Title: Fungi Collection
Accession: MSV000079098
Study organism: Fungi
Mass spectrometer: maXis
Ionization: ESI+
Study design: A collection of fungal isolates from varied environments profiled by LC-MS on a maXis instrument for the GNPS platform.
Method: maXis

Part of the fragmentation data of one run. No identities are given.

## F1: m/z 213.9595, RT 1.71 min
97.996[22.1] 107.000[51.5] 116.005[62.5] 117.001[5.9] 125.013[6.3] 126.011[5.4] 137.000[67.8] 137.999[18.8] 139.001[6.3] 146.007[100.0] 146.999[15.6] 168.989[10.4] 176.007[32.4] 177.002[8.7]

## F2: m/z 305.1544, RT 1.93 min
148.996[5.5] 165.009[9.9] 165.996[13.1] 180.097[5.8] 227.003[7.6] 263.904[8.7] 305.153[100.0]

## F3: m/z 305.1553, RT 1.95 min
148.988[10.3] 165.006[7.0] 166.007[5.1] 209.876[5.0] 225.016[11.3] 226.005[8.5] 255.984[7.8] 305.158[100.0]

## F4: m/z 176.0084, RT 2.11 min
97.994[56.6] 98.994[15.7] 106.999[98.4] 107.996[19.1] 116.005[84.1] 117.005[21.5] 125.011[20.2] 137.000[97.2] 137.999[16.1] 140.966[7.7] 146.007[100.0] 147.005[23.5] 148.009[9.4] 157.996[7.7]

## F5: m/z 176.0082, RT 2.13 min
97.994[37.5] 98.993[10.2] 106.999[65.9] 107.998[13.8] 108.997[9.2] 116.005[100.0] 117.006[19.8] 125.013[17.5] 126.014[11.6] 137.001[94.0] 137.999[28.9] 138.997[7.5] 146.006[93.6] 147.005[8.6]

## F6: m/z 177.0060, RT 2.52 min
97.994[31.1] 101.003[10.8] 107.001[82.3] 107.992[12.6] 108.995[17.6] 116.006[100.0] 117.003[9.0] 125.013[13.5] 137.002[68.5] 137.997[9.5] 138.997[10.5] 140.014[12.1] 146.007[73.1] 147.006[19.8]

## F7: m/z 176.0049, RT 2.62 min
72.929[8.1] 97.995[40.7] 98.989[12.9] 99.995[11.2] 107.000[88.6] 107.997[11.4] 116.004[100.0] 125.008[11.6] 136.940[6.8] 137.000[84.8] 137.992[11.2] 138.997[13.4] 146.006[51.8] 147.006[26.2]

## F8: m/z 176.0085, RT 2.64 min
97.993[35.7] 106.999[79.7] 107.999[13.2] 108.995[8.0] 116.005[100.0] 117.002[18.0] 125.013[11.7] 137.001[82.4] 138.001[16.3] 138.956[7.7] 144.975[5.5] 146.006[74.7] 147.008[13.4] 148.005[5.7]

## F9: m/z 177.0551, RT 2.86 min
89.981[7.8] 97.996[48.7] 101.005[45.1] 106.999[74.1] 108.995[9.6] 116.005[100.0] 117.000[10.8] 118.004[10.2] 125.011[25.2] 134.986[7.3] 137.001[61.7] 138.001[19.5] 146.008[52.3] 147.001[10.1]

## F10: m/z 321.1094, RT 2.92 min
162.971[100.0] 163.976[8.7] 164.969[8.0] 180.982[41.4] 181.979[9.6] 184.984[7.4] 198.996[9.4] 240.989[54.3] 241.989[13.8] 242.981[18.2] 259.004[15.3] 260.979[6.2] 270.005[7.6] 296.918[9.7]

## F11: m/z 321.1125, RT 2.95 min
162.973[100.0] 163.978[9.5] 164.969[13.3] 166.968[8.7] 180.984[29.6] 181.984[7.9] 182.977[10.7] 198.996[9.0] 240.985[64.8] 241.984[18.3] 242.985[16.5] 244.976[15.3] 258.999[12.3] 291.130[6.0]

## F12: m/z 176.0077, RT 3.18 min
86.085[5.8] 97.994[51.2] 98.993[8.0] 107.000[72.8] 107.994[10.3] 108.998[8.4] 116.005[100.0] 117.004[12.4] 125.013[19.3] 134.976[5.9] 136.999[69.0] 138.001[12.2] 146.006[96.5] 147.007[16.4]

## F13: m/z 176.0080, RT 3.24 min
97.995[36.9] 98.991[4.8] 107.000[76.4] 107.995[8.7] 108.995[11.4] 116.007[100.0] 117.004[11.0] 117.999[5.0] 125.008[16.0] 136.999[67.5] 138.002[8.6] 139.054[4.9] 146.006[64.4] 147.003[15.1]

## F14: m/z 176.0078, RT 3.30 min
97.994[37.5] 98.986[7.8] 99.989[7.6] 107.000[85.3] 107.997[8.5] 108.995[7.7] 116.007[100.0] 117.006[13.9] 118.003[15.1] 125.013[12.6] 137.001[37.3] 137.997[9.0] 146.006[70.4] 147.009[10.3]

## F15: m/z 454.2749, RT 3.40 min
234.034[6.1] 305.092[5.0] 322.227[5.1] 337.240[6.4] 339.050[13.0] 348.060[8.2] 355.061[6.5] 375.076[6.1] 377.157[5.3] 387.044[4.9] 418.252[7.1] 436.263[5.9] 452.254[8.9] 454.275[100.0]

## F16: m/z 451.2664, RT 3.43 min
107.090[33.3] 124.037[58.1] 168.029[56.2] 177.127[46.7] 292.234[45.7] 293.178[39.0] 294.901[41.4] 348.261[31.9] 386.065[39.0] 412.269[49.5] 415.725[98.1] 424.250[70.9] 436.260[100.0] 449.132[32.9]

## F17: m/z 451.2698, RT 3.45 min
130.031[51.2] 168.028[42.6] 372.227[41.1] 374.263[45.0] 390.203[55.0] 410.208[38.4] 415.241[83.3] 415.742[58.9] 424.254[76.0] 424.753[63.6] 436.271[100.0] 442.267[70.2] 442.755[53.1] 451.276[38.0]

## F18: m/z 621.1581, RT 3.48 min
179.028[13.4] 193.050[100.0] 194.054[15.9] 195.045[12.0] 377.047[13.2] 391.085[20.5] 455.091[22.0] 501.105[12.3] 529.084[11.3] 547.094[14.1] 547.130[14.5] 561.145[20.1] 603.157[11.3] 621.165[74.6]

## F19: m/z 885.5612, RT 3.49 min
168.027[8.6] 189.971[8.2] 291.226[9.1] 352.232[8.4] 354.237[9.4] 418.273[9.4] 436.256[12.1] 438.179[7.6] 452.247[8.4] 454.275[100.0] 455.266[28.8] 455.282[33.1] 456.242[9.6] 457.275[8.8]

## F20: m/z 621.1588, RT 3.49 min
109.027[15.5] 135.040[13.1] 137.021[28.0] 179.038[13.8] 193.050[100.0] 194.048[20.3] 429.109[16.8] 451.110[15.9] 483.101[22.5] 501.124[29.5] 511.098[13.5] 547.124[21.5] 561.141[30.7] 562.119[16.2]

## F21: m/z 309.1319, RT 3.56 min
136.977[25.2] 137.925[9.9] 141.063[8.5] 152.945[100.0] 153.952[9.0] 154.942[17.6] 170.955[55.4] 172.955[17.7] 179.043[9.0] 188.965[10.9] 205.089[12.1] 209.040[15.1] 307.174[9.8] 309.129[21.2]

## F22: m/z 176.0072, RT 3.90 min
97.997[27.3] 101.010[7.1] 106.998[53.8] 107.990[6.7] 108.995[5.7] 116.005[81.5] 117.003[19.0] 125.014[21.2] 137.001[68.8] 138.948[6.9] 138.996[8.9] 146.008[100.0] 147.009[13.6] 166.100[6.6]

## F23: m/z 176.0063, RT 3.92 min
97.994[38.1] 107.000[49.5] 107.998[13.6] 108.996[9.5] 116.006[100.0] 117.004[11.5] 125.009[10.5] 126.012[5.5] 136.999[51.4] 137.998[14.0] 138.994[13.4] 139.056[6.4] 146.009[55.1] 147.009[16.8]

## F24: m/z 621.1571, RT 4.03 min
109.025[6.5] 137.017[9.5] 160.150[8.1] 179.030[10.2] 193.048[100.0] 194.049[18.7] 203.022[6.4] 377.066[9.9] 401.031[5.5] 455.065[6.4] 455.094[8.9] 458.551[7.7] 483.114[8.1] 511.098[5.6]

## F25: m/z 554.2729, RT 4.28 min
181.082[4.6] 196.103[9.6] 197.128[9.2] 215.259[7.0] 262.012[4.7] 379.211[5.3] 471.129[5.0] 477.071[5.2] 497.085[5.5] 554.269[100.0]

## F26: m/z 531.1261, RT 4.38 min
238.035[9.7] 327.095[11.0] 375.095[17.4] 393.108[16.6] 394.074[8.4] 411.123[19.1] 429.107[21.1] 453.112[22.2] 454.090[9.9] 471.126[43.1] 472.110[11.4] 489.132[8.9] 491.202[100.0] 492.205[36.0]

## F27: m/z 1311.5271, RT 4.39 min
381.112[6.7] 840.089[7.5] 843.312[100.0] 843.531[7.1] 844.316[50.8] 845.326[27.5] 847.340[8.1] 849.294[9.6] 849.344[11.9] 861.328[100.0] 862.333[49.2] 863.326[22.0] 864.251[6.6] 1311.534[49.4]

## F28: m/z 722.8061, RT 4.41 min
488.201[47.8] 488.322[15.1] 488.674[32.9] 489.182[11.8] 489.221[12.9] 491.178[12.3] 491.218[15.4] 497.198[100.0] 497.705[57.8] 498.176[18.0] 498.218[13.2] 498.725[11.0] 499.211[13.8] 722.812[66.1]

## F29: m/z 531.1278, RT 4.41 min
375.102[20.2] 393.118[14.9] 411.125[21.4] 429.129[22.6] 453.113[12.3] 471.123[46.3] 489.096[11.0] 489.139[20.4] 490.145[15.1] 491.203[100.0] 491.705[11.9] 492.206[45.9] 493.214[9.6] 498.213[9.7]

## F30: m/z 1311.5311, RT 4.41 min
491.203[7.3] 843.315[100.0] 844.327[47.2] 845.279[11.9] 845.316[20.7] 846.256[6.7] 846.300[7.9] 847.254[6.7] 861.325[80.9] 862.334[57.8] 863.299[22.3] 863.336[13.3] 864.268[7.5] 1311.524[71.3]
